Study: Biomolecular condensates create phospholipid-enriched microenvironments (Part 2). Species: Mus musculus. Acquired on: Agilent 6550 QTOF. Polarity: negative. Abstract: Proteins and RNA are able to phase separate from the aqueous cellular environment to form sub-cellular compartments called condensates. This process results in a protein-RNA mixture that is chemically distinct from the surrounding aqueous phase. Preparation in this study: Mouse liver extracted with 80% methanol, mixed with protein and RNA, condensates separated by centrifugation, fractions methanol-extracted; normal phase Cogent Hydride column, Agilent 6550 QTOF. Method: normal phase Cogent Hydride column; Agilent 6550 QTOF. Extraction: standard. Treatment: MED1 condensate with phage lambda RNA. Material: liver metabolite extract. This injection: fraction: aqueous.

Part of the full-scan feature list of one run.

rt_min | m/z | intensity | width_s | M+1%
0.22 | 944.939 | 1.6e3 | 8 | -
0.27 | 1088.922 | 2.9e3 | 26 | -
0.38 | 824.982 | 2.5e3 | 18 | -
0.38 | 1044.932 | 2.4e3 | 16 | -
0.48 | 1026.930 | 3.7e3 | 9 | -
0.52 | 228.940 | 3.8e3 | 11 | -
0.52 | 1138.919 | 2.7e3 | 26 | -
0.52 | 994.935 | 2.6e3 | 7 | -
0.60 | 139.003 | 3.2e4 | 14 | -
0.61 | 281.030 | 4.5e4 | 8 | -
0.61 | 333.039 | 4.5e4 | 8 | -
0.61 | 389.077 | 4.5e4 | 13 | -
0.61 | 102.020 | 4.4e4 | 13 | -
0.61 | 160.025 | 4.3e4 | 11 | -
0.61 | 190.015 | 4.1e4 | 11 | -
0.61 | 356.009 | 4.1e4 | 14 | -
0.61 | 266.030 | 3.9e4 | 12 | -
0.61 | 288.006 | 3.8e4 | 14 | -
0.61 | 121.030 | 3.7e4 | 14 | -
0.61 | 282.039 | 3.7e4 | 12 | -
0.61 | 347.067 | 3.5e4 | 11 | -
0.61 | 317.528 | 2.8e4 | 11 | -
0.63 | 353.001 | 3.0e4 | 14 | -
0.63 | 132.031 | 2.8e4 | 14 | -
0.63 | 698.010 | 2.5e4 | 14 | -
0.63 | 374.010 | 2.5e4 | 14 | -
0.65 | 539.942 | 3.9e4 | 12 | -
0.65 | 242.988 | 3.8e4 | 16 | -
0.65 | 174.041 | 3.7e4 | 14 | -
0.65 | 331.037 | 3.5e4 | 12 | -
0.65 | 176.999 | 3.4e4 | 16 | -
0.65 | 537.636 | 3.3e4 | 12 | -
0.65 | 286.998 | 3.1e4 | 14 | -
0.65 | 257.036 | 2.3e4 | 14 | -
0.67 | 359.000 | 3.8e4 | 14 | -
0.67 | 302.996 | 3.3e4 | 14 | -
0.67 | 408.998 | 3.3e4 | 15 | -
0.67 | 376.993 | 3.0e4 | 12 | -
0.67 | 433.011 | 2.9e4 | 11 | -
0.67 | 305.001 | 2.3e4 | 10 | -
0.67 | 455.009 | 2.3e4 | 10 | -
0.67 | 158.106 | 2.2e4 | 11 | -
0.68 | 389.011 | 2.7e4 | 11 | -
0.68 | 171.103 | 2.6e4 | 10 | -
0.68 | 330.002 | 2.5e4 | 14 | -
0.70 | 244.989 | 4.6e4 | 18 | -
0.70 | 230.989 | 4.3e4 | 17 | -
0.70 | 379.252 | 3.9e4 | 13 | -
0.70 | 423.008 | 2.4e4 | 14 | -
0.70 | 439.008 | 2.0e4 | 10 | -
0.70 | 403.007 | 2.0e4 | 9 | -
0.70 | 247.941 | 1.9e4 | 8 | -
0.70 | 297.004 | 1.7e4 | 7 | -
0.71 | 326.991 | 4.5e4 | 19 | -
0.71 | 311.295 | 3.1e4 | 11 | -
0.71 | 369.005 | 2.9e4 | 14 | -
0.71 | 409.405 | 2.6e4 | 10 | -
0.71 | 465.467 | 2.6e4 | 10 | -
0.71 | 115.076 | 2.5e4 | 10 | -
0.71 | 367.358 | 2.5e4 | 9 | -
0.71 | 236.921 | 2.4e4 | 10 | -
0.71 | 187.999 | 2.2e4 | 10 | -
0.71 | 467.009 | 2.1e4 | 9 | -
0.71 | 319.003 | 2.1e4 | 10 | -
0.71 | 199.134 | 1.9e4 | 7 | -
0.71 | 437.009 | 1.8e4 | 9 | -
0.71 | 139.999 | 1.7e4 | 8 | -
0.71 | 343.054 | 1.6e4 | 8 | -
0.71 | 561.018 | 1.5e4 | 7 | -
0.71 | 72.993 | 1.5e4 | 6 | -
0.73 | 241.217 | 4.6e4 | 15 | -
0.73 | 351.017 | 4.5e4 | 7 | -
0.73 | 185.155 | 4.1e4 | 15 | -
0.73 | 361.996 | 4.0e4 | 15 | -
0.73 | 297.280 | 3.9e4 | 11 | -
0.73 | 129.092 | 3.9e4 | 12 | -
0.73 | 170.991 | 3.8e4 | 20 | -
0.73 | 325.311 | 3.4e4 | 11 | -
0.73 | 270.990 | 3.4e4 | 15 | -
0.73 | 92.996 | 3.3e4 | 15 | -
0.73 | 234.996 | 3.2e4 | 12 | -
0.73 | 118.928 | 3.2e4 | 14 | -
0.73 | 285.002 | 3.0e4 | 14 | -
0.73 | 381.374 | 2.9e4 | 10 | -
0.73 | 325.031 | 2.9e4 | 7 | -
0.73 | 353.342 | 2.9e4 | 10 | -
0.73 | 339.327 | 2.7e4 | 10 | -
0.73 | 459.000 | 2.6e4 | 10 | -
0.73 | 437.436 | 2.6e4 | 10 | -
0.73 | 247.094 | 2.5e4 | 10 | -
0.73 | 131.035 | 2.5e4 | 10 | -
0.73 | 479.484 | 2.4e4 | 9 | -
0.73 | 132.954 | 2.3e4 | 9 | -
0.73 | 423.420 | 2.3e4 | 9 | -
0.73 | 385.004 | 2.3e4 | 10 | -
0.73 | 491.007 | 2.2e4 | 11 | -
0.73 | 202.998 | 2.1e4 | 10 | -
0.73 | 556.919 | 1.9e4 | 9 | -
0.73 | 270.004 | 1.8e4 | 8 | -
0.73 | 569.017 | 1.8e4 | 7 | -
0.73 | 281.249 | 1.8e4 | 7 | -
0.73 | 541.009 | 1.8e4 | 8 | -
0.73 | 299.004 | 1.8e4 | 5 | -
0.73 | 515.059 | 1.7e4 | 8 | -
0.73 | 533.016 | 1.7e4 | 7 | -
0.73 | 479.013 | 1.6e4 | 8 | -
0.73 | 595.019 | 1.6e4 | 6 | -
0.73 | 256.998 | 1.6e4 | 7 | -
0.75 | 180.990 | 4.5e4 | 18 | -
0.75 | 199.171 | 4.4e4 | 13 | -
0.75 | 213.186 | 4.0e4 | 12 | -
0.75 | 259.001 | 3.6e4 | 14 | -
0.75 | 367.002 | 3.2e4 | 11 | -
0.75 | 391.093 | 3.1e4 | 12 | -
0.75 | 508.048 | 2.8e4 | 10 | -
0.75 | 196.905 | 2.8e4 | 11 | -
0.75 | 463.187 | 2.7e4 | 10 | -
0.75 | 441.004 | 2.7e4 | 11 | -
0.75 | 238.980 | 2.6e4 | 14 | -
0.75 | 395.389 | 2.6e4 | 9 | -
0.75 | 127.002 | 2.6e4 | 14 | -
0.75 | 259.921 | 2.4e4 | 8 | -
0.75 | 521.529 | 2.3e4 | 10 | -
0.75 | 435.008 | 2.3e4 | 10 | -
0.75 | 371.002 | 2.3e4 | 10 | -
0.75 | 549.560 | 2.3e4 | 9 | -
0.75 | 350.914 | 2.0e4 | 7 | -
0.75 | 307.001 | 2.0e4 | 10 | -
0.75 | 577.592 | 1.9e4 | 8 | -
0.75 | 274.999 | 1.9e4 | 9 | -
0.75 | 469.009 | 1.8e4 | 9 | -
0.75 | 443.013 | 1.8e4 | 7 | -
0.75 | 185.118 | 1.8e4 | 9 | -
0.75 | 513.014 | 1.7e4 | 7 | -
0.75 | 292.011 | 1.7e4 | 5 | -
0.75 | 515.014 | 1.7e4 | 7 | -
0.75 | 227.165 | 1.7e4 | 6 | -
0.75 | 543.016 | 1.7e4 | 6 | -
0.75 | 365.008 | 1.7e4 | 7 | -
0.75 | 368.008 | 1.6e4 | 6 | -
0.75 | 170.008 | 1.6e4 | 7 | -
0.75 | 210.932 | 1.6e4 | 4 | -
0.75 | 579.019 | 1.5e4 | 5 | -
0.75 | 366.016 | 1.5e4 | 4 | -
0.75 | 597.018 | 1.5e4 | 5 | -
0.76 | 269.249 | 4.4e4 | 15 | -
0.76 | 218.079 | 4.2e4 | 11 | -
0.76 | 396.865 | 4.1e4 | 9 | -
0.76 | 273.073 | 3.9e4 | 12 | -
0.76 | 448.999 | 2.8e4 | 11 | -
0.76 | 268.996 | 2.7e4 | 14 | -
0.76 | 146.988 | 2.6e4 | 14 | -
0.76 | 129.056 | 2.6e4 | 10 | -
0.76 | 215.068 | 2.6e4 | 11 | -
0.76 | 204.991 | 2.6e4 | 14 | -
0.76 | 369.060 | 2.4e4 | 9 | -
0.76 | 143.071 | 2.3e4 | 8 | -
0.76 | 206.998 | 2.1e4 | 9 | -
0.76 | 523.011 | 2.1e4 | 9 | -
0.76 | 431.007 | 2.1e4 | 10 | -
0.76 | 213.150 | 2.0e4 | 9 | -
0.76 | 355.004 | 2.0e4 | 9 | -
0.76 | 264.999 | 1.9e4 | 10 | -
0.76 | 135.971 | 1.9e4 | 9 | -
0.76 | 511.011 | 1.9e4 | 8 | -
0.76 | 519.015 | 1.9e4 | 9 | -
0.76 | 384.012 | 1.9e4 | 8 | -
0.76 | 535.013 | 1.8e4 | 7 | -
0.76 | 323.005 | 1.8e4 | 8 | -
0.76 | 549.016 | 1.8e4 | 8 | -
0.76 | 411.010 | 1.8e4 | 7 | -
0.76 | 563.019 | 1.7e4 | 6 | -
0.76 | 591.607 | 1.7e4 | 7 | -
0.76 | 497.015 | 1.7e4 | 7 | -
0.76 | 143.080 | 1.7e4 | 7 | -
0.76 | 379.007 | 1.7e4 | 7 | -
0.76 | 527.008 | 1.6e4 | 7 | -
0.76 | 394.014 | 1.6e4 | 7 | -
0.76 | 272.003 | 1.6e4 | 4 | -
0.76 | 539.017 | 1.6e4 | 5 | -
0.76 | 370.009 | 1.5e4 | 6 | -
0.76 | 611.017 | 1.5e4 | 7 | -
0.76 | 405.268 | 1.5e4 | 5 | -
0.76 | 683.027 | 1.5e4 | 5 | -
0.76 | 358.013 | 1.5e4 | 6 | -
0.76 | 645.024 | 1.5e4 | 6 | -
0.76 | 631.021 | 1.4e4 | 6 | -
0.78 | 34.968 | 4.4e4 | 15 | -
0.78 | 309.000 | 3.9e4 | 19 | -
0.78 | 208.935 | 3.9e4 | 12 | -
0.78 | 187.072 | 3.4e4 | 11 | -
0.78 | 89.025 | 3.3e4 | 12 | -
0.78 | 373.010 | 3.1e4 | 13 | -
0.78 | 257.925 | 3.0e4 | 10 | -
0.78 | 142.995 | 2.9e4 | 14 | -
0.78 | 503.009 | 2.9e4 | 10 | -
0.78 | 276.932 | 2.7e4 | 10 | -
0.78 | 493.499 | 2.7e4 | 10 | -
0.78 | 474.842 | 2.7e4 | 7 | -
0.78 | 507.514 | 2.5e4 | 10 | -
